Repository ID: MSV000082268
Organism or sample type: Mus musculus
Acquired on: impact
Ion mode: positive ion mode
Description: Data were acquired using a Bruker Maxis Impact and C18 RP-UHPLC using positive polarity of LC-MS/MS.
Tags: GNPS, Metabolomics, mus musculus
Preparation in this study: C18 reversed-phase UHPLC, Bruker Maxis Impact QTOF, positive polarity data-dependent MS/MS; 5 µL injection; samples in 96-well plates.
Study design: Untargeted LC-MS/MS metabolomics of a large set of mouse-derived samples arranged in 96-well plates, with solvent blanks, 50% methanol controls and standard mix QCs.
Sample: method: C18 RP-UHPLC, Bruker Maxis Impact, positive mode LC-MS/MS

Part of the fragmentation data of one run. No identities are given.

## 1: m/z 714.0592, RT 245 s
strong (>30%): 129.0990 130.0619 159.0880 200.1348 620.8300 621.3304 677.3698 677.8729
medium (5-30%): 86.0949 101.0686 136.0723 160.0909 204.1078 207.1084 231.1655 298.1106 315.1385 621.8323

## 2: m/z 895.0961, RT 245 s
strong (>30%): 323.1631 392.1846 410.1938 491.2495 640.3517 641.3557
medium (5-30%): 120.0777 159.1086 226.1122 295.1337 393.1869 395.2190 526.2589 543.3029 580.7413 673.3253 685.8101 883.4163

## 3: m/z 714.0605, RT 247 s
strong (>30%): 129.0992 159.0880 620.8298 621.3300 677.8714
medium (5-30%): 86.0953 101.0693 130.0618 136.0733 200.1347 231.1640 242.1454 298.1145 315.1413 552.2175 621.8287 677.3687 678.3821

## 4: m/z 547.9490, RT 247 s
strong (>30%): 120.0777 129.0996 217.1278 227.0977 267.1429 295.1378
medium (5-30%): 70.0653 110.0664 121.0810 169.0938 186.1171 199.1030 219.1457 258.1387 326.1642 376.2083 394.1995 461.2651

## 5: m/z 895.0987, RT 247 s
strong (>30%): 315.1379 323.1634 355.2264 392.1837 410.1939 541.3015 640.3530 641.3558 669.3568 768.4235
medium (5-30%): 101.0687 120.0777 159.0896 298.1104 443.1964 491.2513 545.2953 673.3421

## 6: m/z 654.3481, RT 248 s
strong (>30%): 136.0724 183.1453
medium (5-30%): 72.0803 86.0946 101.0695 120.0777 129.0981 132.0978 211.1374 219.1410 231.1631 235.1406 247.1015 264.1211 292.1240 339.1945 510.9331 531.2604

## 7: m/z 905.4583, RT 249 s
strong (>30%): 227.0971 326.1635 491.2388 735.3557 905.4603
medium (5-30%): 199.1028 217.1282 245.1225 265.1490 268.1595 327.1673 387.2303 415.2235 471.2137 492.2428 570.2794 736.3580 740.3818

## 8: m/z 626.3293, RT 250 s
strong (>30%): 623.0190
medium (5-30%): 120.0785 217.1307 218.1408 219.1431 227.0966 247.1370 326.1650 540.9954 622.0113 624.0186
weak (<5%): 141.0987 220.1464 245.1221 365.2117 467.7451 478.9821 559.0068

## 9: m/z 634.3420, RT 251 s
strong (>30%): 136.0727 249.1542
medium (5-30%): 86.0939 137.0751 175.1121 193.0917 250.1552 277.1495 288.1956 334.1691 335.1733 371.1837 401.2792 518.1893 529.3251 557.2529
weak (<5%): 221.0901 539.2402

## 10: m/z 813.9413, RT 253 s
strong (>30%): 120.0781 173.1251 245.1798
medium (5-30%): 84.0430 86.0948 101.0693 129.0996 201.1197 226.1128 233.1589 354.2068 425.2404 524.3074 730.3975 732.4173 732.9193 781.9509 782.4519

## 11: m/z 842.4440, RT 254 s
strong (>30%): 136.0730 169.1300 197.1245 229.1497 279.1280 307.1220 436.1616 624.8632 842.4412
medium (5-30%): 273.0999 280.1342 308.1243 310.2071 437.1680 625.3637 625.8666 632.2844 745.3580

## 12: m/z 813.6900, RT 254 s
strong (>30%): 120.0783 173.1246 245.1803
medium (5-30%): 86.0950 129.0981 201.1196 226.1130 233.1597 354.2060 425.2416 470.7667 524.3094 730.3932 732.4177 732.9181 781.9531 782.4551 782.9558

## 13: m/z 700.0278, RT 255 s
strong (>30%): 120.0782 217.1284 267.1432 295.1374
medium (5-30%): 129.0990 141.0988 169.0928 199.1035 219.1436 227.0975 245.1240 247.1400 268.1470 296.1409 326.1634 394.2036 694.8611 695.3619

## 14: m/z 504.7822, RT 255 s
strong (>30%): 136.0723 183.1451 249.1549 339.1956
medium (5-30%): 86.0951 101.0686 137.0756 211.1394 228.1658 247.1014 250.1544 264.1297 277.1496 292.1205 340.1964 374.1986 474.2597 502.2543

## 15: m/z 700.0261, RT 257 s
strong (>30%): 120.0789 267.1424 295.1371
medium (5-30%): 121.0829 129.1007 141.0989 169.0940 199.1056 217.1281 219.1433 227.0970 245.1214 268.1496 296.1393 326.1634 394.2034 694.8571 695.3612

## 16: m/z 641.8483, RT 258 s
strong (>30%): 159.0875 297.1494 384.1811
medium (5-30%): 101.0695 120.0774 129.0996 130.0634 132.0989 136.0718 187.0838 204.1079 231.1662 256.1224 298.1124 469.2657 497.2648 498.2622 610.3434

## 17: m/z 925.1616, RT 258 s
strong (>30%): 159.0877 211.1390 231.1638 261.1171 315.1371 743.7322 848.4442 848.7765 881.4630 925.1600
medium (5-30%): 86.0949 130.0625 233.1236 359.2228 374.1997 881.1299 881.7979 882.1295

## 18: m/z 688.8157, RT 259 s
strong (>30%): 120.0784 267.1429 295.1370 394.2026 676.3517
medium (5-30%): 217.1288 219.1431 227.0982 245.1229 268.1470 296.1411 326.1642 351.1947 450.2621 460.7371 471.2127 473.2277 677.3578

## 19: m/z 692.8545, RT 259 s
strong (>30%): 120.0780 267.1429 295.1376 676.3534
medium (5-30%): 204.1300 217.1282 219.1446 227.0975 245.1228 268.1466 296.1408 326.1638 351.1943 394.2036 450.2619 471.2142 473.2291 677.3546

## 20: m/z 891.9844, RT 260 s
strong (>30%): 136.0725 181.0929 292.1227 342.2307 421.1628 681.4041 891.9838
medium (5-30%): 169.1297 183.1455 197.1237 211.1399 258.1021 275.0971 293.1252 422.1661 617.2796 681.9055 730.3629

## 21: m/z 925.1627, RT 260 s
strong (>30%): 159.0878 231.1648 315.1380 848.4430 881.4644 925.1631
medium (5-30%): 130.0623 183.1445 211.1381 233.1235 261.1184 298.1121 359.2231 374.2007 743.7277 848.1106 848.7762 881.7961

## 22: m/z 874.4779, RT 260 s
strong (>30%): 120.0777 169.1302 185.1607 197.1242 213.1545 245.1806 310.2056 354.2056 524.3090
medium (5-30%): 86.0946 226.1132 261.1531 425.2421 649.3303 649.6711 743.7301 744.0624 744.4009

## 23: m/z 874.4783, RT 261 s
strong (>30%): 120.0778 169.1297 185.1605 197.1234 213.1554 245.1816
medium (5-30%): 86.0953 226.1160 261.1539 310.2059 354.2041 425.2391 462.2571 524.3038 570.2124 649.3293 673.0131 744.3969

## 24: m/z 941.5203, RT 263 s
strong (>30%): 136.0728 292.1234 421.1637 941.5204
medium (5-30%): 181.0936 211.1397 231.1657 422.1670 441.2989 615.8600 617.2818 730.3643 730.9391 731.4407 825.9387 826.4406 882.4799 882.9821

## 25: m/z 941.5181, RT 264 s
strong (>30%): 136.0723 292.1227 421.1630 941.5178
medium (5-30%): 181.0930 197.1239 211.1394 231.1653 441.2982 615.8582 617.2800 730.3619 730.9376 731.4392 825.9377 826.4385 882.4772 882.9796

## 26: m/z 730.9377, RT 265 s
strong (>30%): 169.1290 197.1241 231.1648 730.9365
medium (5-30%): 86.0940 170.1306 183.1455 211.1384 310.2085 510.7916 511.2895 559.3205 559.8204 615.8577 616.3597 616.8636 672.3974 672.9014

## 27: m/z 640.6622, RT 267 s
strong (>30%): 136.0729
medium (5-30%): 86.0965 102.0510 120.0790 129.0978 137.0759 169.1295 181.0923 182.0975 199.1043 292.1244 358.1412 424.2001 546.2381 554.2359 564.7025 565.2150 620.8308

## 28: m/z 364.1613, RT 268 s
strong (>30%): 120.0785 326.1370
medium (5-30%): 103.0523 121.0816 228.0961 262.1144 275.1173 285.1188 317.1302
weak (<5%): 72.0791 171.0769 221.0890 222.0992 235.0855 273.1116 284.1259 303.1341 341.1404

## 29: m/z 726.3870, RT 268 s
strong (>30%): 169.1300 197.1238 199.1026 227.0977 296.1904 326.1644 395.2567 455.2544 475.2126 583.3109
medium (5-30%): 150.0554 228.1014 249.1201 295.1830 342.1741 476.2148 492.3061 584.3129

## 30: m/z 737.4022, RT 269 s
strong (>30%): 183.1449 211.1389 217.0768 342.2318
medium (5-30%): 70.0645 110.0688 189.0824 245.1802 251.1442 316.1435 343.2348 461.7256 510.2504 566.7914 567.2941 615.3168 615.8202 672.3069

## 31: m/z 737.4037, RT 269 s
strong (>30%): 183.1448 211.1392 217.0771 342.2310
medium (5-30%): 70.0646 110.0687 184.1487 189.0823 245.1799 251.1443 316.1434 343.2339 461.7245 559.2242 566.7889 615.3158 615.8192 672.3051

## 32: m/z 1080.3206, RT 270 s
strong (>30%): 159.0880 551.1412 699.3678 699.8666 772.8992 773.4015 829.4375
medium (5-30%): 136.0722 231.1651 261.1167 292.1223 315.1382 552.1437 643.8513 773.9037 829.9405 830.4418 928.5008

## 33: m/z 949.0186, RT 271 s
strong (>30%): 197.1241 279.1280 307.1222 436.1622 441.2980 730.9379 731.4394 949.0190
medium (5-30%): 136.0723 169.1302 211.1395 231.1651 310.2069 615.8592 632.2794 745.3623 833.4362 833.9387

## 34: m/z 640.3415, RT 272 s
strong (>30%): 136.0724 279.1270 307.1219
medium (5-30%): 70.0670 86.0950 116.0676 147.0406 169.1320 197.1240 199.1036 202.0796 231.1647 234.1030 280.1306 308.1207 436.1615 499.2724 613.3500

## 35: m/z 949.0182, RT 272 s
strong (>30%): 197.1239 231.1648 279.1272 307.1216 436.1619 441.2982 730.9407 949.0170
medium (5-30%): 136.0723 169.1294 211.1386 308.1252 310.2050 615.8569 632.2803 731.4385 745.3627 833.4379

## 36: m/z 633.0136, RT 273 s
strong (>30%): 86.0946 136.0728 169.1299 197.1237 279.1273 307.1224
medium (5-30%): 116.0688 118.0799 183.1448 202.0822 211.1398 231.1631 273.1029 280.1332 308.1233 436.1633 437.1631 510.7932

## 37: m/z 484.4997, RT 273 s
strong (>30%): 151.0711
medium (5-30%): 136.0729 152.0760 175.0705 191.1031 192.1070 202.0903 271.1627 279.1279 289.1778
weak (<5%): 119.0486 141.0130 163.0766 272.1623

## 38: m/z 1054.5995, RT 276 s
strong (>30%): 647.3265 1054.5989
medium (5-30%): 136.0724 199.1756 227.1703 258.1025 292.1229 390.2306 421.1629 441.2979 518.2866 534.2441 619.3329 648.3301 843.4443 939.0187 939.5190 956.5256

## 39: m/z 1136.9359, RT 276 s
strong (>30%): 601.3216 602.3254
medium (5-30%): 147.0724 245.1233 260.1544 342.1730 427.2607 455.2567 504.2720 603.3306 638.3371 700.3869 888.4474 1032.5848 1033.5845
weak (<5%): 197.1240 340.1533 395.2559

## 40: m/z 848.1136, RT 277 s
strong (>30%): 183.1447 187.1396 211.1393 215.1342 342.2310
medium (5-30%): 188.1427 216.1371 217.0767 245.1799 316.1801 343.2334 413.1934 431.2032 552.3626 722.8839 844.4692 844.9703 845.4709

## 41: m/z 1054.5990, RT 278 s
strong (>30%): 292.1223 647.3268 1054.5992
medium (5-30%): 136.0722 199.1760 227.1703 258.1021 390.2301 421.1621 441.2979 518.2874 534.2445 619.3324 648.3297 843.4451 939.0182 939.5213 956.5261

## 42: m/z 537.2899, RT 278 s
strong (>30%): 86.0949 136.0723 199.1752
medium (5-30%): 70.0640 84.0429 102.0520 137.0749 169.1291 181.0923 197.1241 227.1696 230.1081 249.1525 258.1011 292.1206 457.7184 514.2631 522.7755

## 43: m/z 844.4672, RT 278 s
strong (>30%): 183.1448 187.1398 211.1390 215.1332 342.2309
medium (5-30%): 188.1422 245.1798 251.1439 316.1787 343.2351 413.1947 431.2045 461.2747 530.2700 552.3629 607.3115 673.8539 844.4666

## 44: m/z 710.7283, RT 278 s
strong (>30%): 86.0946 136.0715 199.1753 227.1702 292.1230
medium (5-30%): 137.0757 169.1314 181.0928 183.1454 197.1233 200.1802 211.1379 228.1720 231.1653 258.1006 293.1267 390.2286 421.1634

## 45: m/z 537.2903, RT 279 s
strong (>30%): 86.0947 136.0723
medium (5-30%): 70.0640 84.0422 102.0527 137.0750 147.0370 169.1296 181.0928 199.1749 212.0970 227.1689 231.1630 292.1238 390.2341 391.6642 409.1988 507.2602

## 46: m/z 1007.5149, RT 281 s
strong (>30%): 227.0966 326.1633 455.2548 475.2120 537.2939 583.3105 584.3161 638.3371
medium (5-30%): 197.1230 249.1216 296.1902 308.1882 340.1523 341.1435 342.1747 371.1526 409.2367 476.2169

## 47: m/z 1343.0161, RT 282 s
strong (>30%): 326.1621 475.2115 583.3105 1057.5189
medium (5-30%): 227.0965 249.1216 455.2560 476.2149 477.2096 584.3142 603.2660 638.3361 933.5217 941.9570 1032.5863 1033.5947 1058.5214 1059.5198

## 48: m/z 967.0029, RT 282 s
strong (>30%): 227.0972 235.1388 326.1635 342.1741 455.2551 475.2125 583.3119 584.3146 638.3382
medium (5-30%): 136.0723 217.1292 245.1228 249.1208 263.1334 296.1902 340.1531 537.2906 888.4498

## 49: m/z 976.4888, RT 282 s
strong (>30%): 136.0721 217.1287 235.1385 245.1235 263.1328 340.1542 475.2123 709.6848 710.0201
medium (5-30%): 226.1141 360.1852 453.2361 700.3445 700.8464 710.3572 756.8852 757.3879 910.9557

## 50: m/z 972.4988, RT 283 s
strong (>30%): 136.0728 217.1289 227.0966 235.1385 245.1217 263.1338 340.1544 360.1832 475.2115 710.0217
medium (5-30%): 226.1124 453.2334 583.3112 700.3433 709.6854 710.3524 816.4200 910.7039

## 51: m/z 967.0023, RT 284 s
strong (>30%): 227.0977 235.1382 249.1210 326.1635 342.1730 455.2550 475.2119 583.3115 584.3156 638.3378
medium (5-30%): 197.1233 199.1029 217.1293 245.1225 263.1328 296.1905 409.2350 887.9489

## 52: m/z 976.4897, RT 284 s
strong (>30%): 136.0720 217.1283 235.1394 245.1221 263.1325 340.1541 475.2107 709.6877 710.0208
medium (5-30%): 226.1138 227.0978 360.1864 453.2341 578.2867 700.3470 700.8433 710.3562 757.3860

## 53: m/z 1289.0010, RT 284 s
strong (>30%): 227.0973 326.1639 475.2123 583.3117
medium (5-30%): 199.1028 249.1218 342.1740 455.2563 472.2824 476.2143 584.3149 603.2689 638.3381 887.9497 888.4509 1032.5930 1057.5171 1058.5216

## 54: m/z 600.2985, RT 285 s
strong (>30%): 120.0777 217.1286 227.0975 245.1219 267.1427 295.1366
medium (5-30%): 166.0820 169.0940 199.1042 265.1486 268.1481 296.1449 326.1650 392.1873 394.2047 465.2421 471.2125 491.2404

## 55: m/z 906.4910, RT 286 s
strong (>30%): 464.2728
medium (5-30%): 201.1210 279.1288 300.1861 462.2569 463.2623 465.2729 480.2675 482.2832
weak (<5%): 198.1239 245.1217 307.1214 337.2440 356.2518 420.2098 466.2708 483.2942 498.2801

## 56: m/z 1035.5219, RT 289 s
strong (>30%): 323.1646 392.1846 410.1960 491.2526 640.3542 641.3561
medium (5-30%): 120.0782 159.1092 226.1125 231.1644 295.1343 296.1539 393.1855 395.2186 526.2589 543.3004 673.3202 942.8058

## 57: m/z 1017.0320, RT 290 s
strong (>30%): 201.1197 227.0977 300.1849 326.1627 342.1735 455.2545 475.2122 476.2158 583.3128 584.3161 638.3337
medium (5-30%): 136.0736 150.0552 197.1232 199.1044 296.1917 340.1527 988.5084

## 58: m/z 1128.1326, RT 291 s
strong (>30%): 261.1543 374.2357 441.2978 794.3918 1128.1318
medium (5-30%): 233.1598 258.1024 262.1580 292.1234 375.2388 405.2041 421.1617 509.3006 534.2458 537.2991 665.3509 795.3961 1012.5479

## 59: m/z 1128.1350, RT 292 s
strong (>30%): 233.1593 261.1539 374.2365 441.2967 794.3937 1128.1373
medium (5-30%): 120.0792 258.1028 262.1566 292.1221 375.2402 405.2023 421.1624 534.2461 537.2962 640.3530 665.3496 795.3961

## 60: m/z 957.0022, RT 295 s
strong (>30%): 227.0977 249.1196 326.1638 340.1536 455.2543 475.2122 583.3128 584.3144 638.3378 933.5239
medium (5-30%): 217.1296 226.1129 342.1745 453.2351 476.2136 609.3275 868.4497 908.4659

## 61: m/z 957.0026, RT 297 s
strong (>30%): 217.1287 227.0967 340.1544 342.1760 455.2538 475.2125 583.3110
medium (5-30%): 199.1036 226.1131 245.1225 249.1217 326.1654 365.2113 453.2375 584.3148 638.3363 868.4473 933.5186

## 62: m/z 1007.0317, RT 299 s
strong (>30%): 201.1187 227.0983 249.1211 300.1862 326.1635 340.1533 453.2325 463.2452 475.2126 583.3110 584.3147 638.3380
medium (5-30%): 226.1152 296.1924 342.1751 409.2380 455.2548 933.5239

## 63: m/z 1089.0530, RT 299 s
strong (>30%): 187.1393 323.1655 392.1854 410.1959 491.2521 640.3526
medium (5-30%): 120.0782 187.1037 226.1137 295.1370 393.1880 395.2170 492.2519 509.2603 526.2571 543.2990 641.3550 673.3273

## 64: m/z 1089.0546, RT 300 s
strong (>30%): 323.1653 392.1856 410.1962 491.2516 640.3549 641.3579
medium (5-30%): 120.0790 187.1049 187.1383 212.1341 393.1875 395.2216 411.1963 492.2567 509.2636 526.2617 543.3023 673.3276

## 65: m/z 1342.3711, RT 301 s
strong (>30%): 227.0975 326.1659 457.2571 475.2124 583.3118 584.3155 638.3353 1032.5941 1057.5154
medium (5-30%): 300.1839 327.1662 340.1538 455.2592 463.2450 476.2203 707.3640 1039.5648 1058.5209

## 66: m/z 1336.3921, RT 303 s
strong (>30%): 227.0977 326.1659 457.2563 583.3098 1039.5598
medium (5-30%): 300.1850 340.1517 455.2558 456.2607 458.2603 584.3152 585.3145 638.3386 639.3426 707.3621 1032.5845 1033.5918 1040.5621

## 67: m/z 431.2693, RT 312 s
strong (>30%): 431.2685
medium (5-30%): 355.2570 356.2601 429.2236
weak (<5%): 161.1300 173.1310 185.1257 199.1419 211.1390 245.1483 254.1953 337.2428 357.2608 377.2390 393.2027 411.2117 412.2184

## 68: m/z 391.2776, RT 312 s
strong (>30%): 355.2567
medium (5-30%): 105.0672 107.0829 119.0829 133.0981 145.0983 147.1132 157.0972 159.1126 161.1302 171.1145 199.1459 207.1319 213.1597 241.1906 261.1794 337.2487 356.2592

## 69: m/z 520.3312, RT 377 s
strong (>30%): 184.0700
medium (5-30%): 104.1053 124.9974 520.3288
weak (<5%): 86.0953 166.0608 185.0743 258.1058 337.2692 502.3215 503.3329

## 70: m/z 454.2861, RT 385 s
strong (>30%): 313.2680
medium (5-30%): 282.2773 314.2718
weak (<5%): 109.1006 155.0070 173.0176 216.0561 239.2344 283.2848 315.2799

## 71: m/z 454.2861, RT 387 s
strong (>30%): 313.2684
medium (5-30%): 282.2716 314.2718
weak (<5%): 98.9833 123.1127 155.0068 173.0129 216.0603 239.2322 283.2787 353.1941

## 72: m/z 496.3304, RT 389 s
strong (>30%): 184.0698 224.1384
medium (5-30%): 104.1052 124.9977 185.0758 225.1424 496.3324
weak (<5%): 86.0956 258.1064 313.2688 478.3196 479.3262

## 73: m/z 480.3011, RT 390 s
strong (>30%): 339.2852 340.2867
medium (5-30%): 121.1006 308.2899
weak (<5%): 83.0841 95.0820 97.1005 107.0850 109.0985 111.1127 123.1161 135.1140 149.0956 149.1272 163.1452 265.2509

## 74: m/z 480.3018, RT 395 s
strong (>30%): 339.2849
medium (5-30%): 308.2891 309.2925 340.2879
weak (<5%): 95.0857 98.9825 109.1012 111.1148 121.0981 135.1140 142.0241 155.0055 173.0168 216.0576 247.2411 265.2503 313.2683 341.2900
